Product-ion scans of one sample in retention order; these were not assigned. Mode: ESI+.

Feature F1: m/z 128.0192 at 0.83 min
strong (>30%): 110.0085 128.0195
medium (5-30%): 81.0669 87.9941 108.9881 111.0130 111.0780 118.0300

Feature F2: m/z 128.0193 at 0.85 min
strong (>30%): 128.0198
medium (5-30%): 86.9935 87.0455 87.9904 90.9469 99.0025 100.0260 105.0003 105.9417 106.0072 109.0609 110.0085 110.0536 110.0682

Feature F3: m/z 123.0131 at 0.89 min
strong (>30%): 82.0240 86.9923 105.0037 106.0032 123.0140
medium (5-30%): 104.9820 105.0595 106.0728
weak (<5%): 116.9761

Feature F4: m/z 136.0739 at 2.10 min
strong (>30%): 136.0745
medium (5-30%): 89.0568 116.9502

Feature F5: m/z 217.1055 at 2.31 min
strong (>30%): 113.9719 133.9371 157.0887 173.0453 176.9804 217.1036
medium (5-30%): 92.9010 129.0217 174.9495 191.0604 194.0735
weak (<5%): 144.9302

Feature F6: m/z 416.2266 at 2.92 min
strong (>30%): 202.1072 216.1240 416.2245
medium (5-30%): 123.1182 149.0295 203.1150 207.0645 242.1409 310.9066 317.0793 333.1287 360.3403 369.2648 414.2730

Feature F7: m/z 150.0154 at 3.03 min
strong (>30%): 88.0127 118.9686 132.0051 145.0713 150.0136
medium (5-30%): 110.0076 116.9759 127.9869 128.0159 130.9712 132.9515 133.0662 133.0891 139.0567

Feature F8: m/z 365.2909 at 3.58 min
strong (>30%): 156.1380 183.1493
medium (5-30%): 157.1438 164.9245 184.1649 185.0779 185.1239 205.1310 206.1413 211.1242 232.0594 246.1549 323.1234 363.3169

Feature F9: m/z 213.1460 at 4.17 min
strong (>30%): 103.9535 125.0727 125.9872 138.0994 143.9909 150.0614 168.0750 179.9286 190.9888 195.1429 196.1591 204.1165 210.1142 213.1453

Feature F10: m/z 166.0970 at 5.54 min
strong (>30%): 143.9985 166.0958
medium (5-30%): 120.0779 124.0852 125.9883 128.0207 139.0474 148.0829

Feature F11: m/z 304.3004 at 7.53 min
strong (>30%): 199.1753 304.2998
medium (5-30%): 107.0701 164.9217 201.1642 219.1349 221.1558 244.1746 257.2166 265.2151 269.0824
weak (<5%): 82.0400 202.9335 207.8576

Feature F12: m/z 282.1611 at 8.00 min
strong (>30%): 282.1608
medium (5-30%): 97.1012 125.1039 125.1417 139.1126 149.1332 153.1708 181.1624 183.0649 226.0979 227.1049 227.2024 241.2291 265.2581

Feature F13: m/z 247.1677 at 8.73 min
strong (>30%): 124.0880
medium (5-30%): 107.0620 107.9650 124.1228 148.0868 152.1022 165.1124 166.1191 188.1090 189.1139 190.1242 205.1306 206.1470 247.1679

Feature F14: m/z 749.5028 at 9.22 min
strong (>30%): 85.0771 86.0630 86.0778 87.0563 327.0765 383.1393 439.2014 495.2656 551.3155 607.3992 663.4518 664.4525 749.5008
medium (5-30%): 685.4335

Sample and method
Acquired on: maXis
Method: positive mode LC-MS, maXis
Run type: blank
Project: Waiopae Positive LCMS profile
Accession: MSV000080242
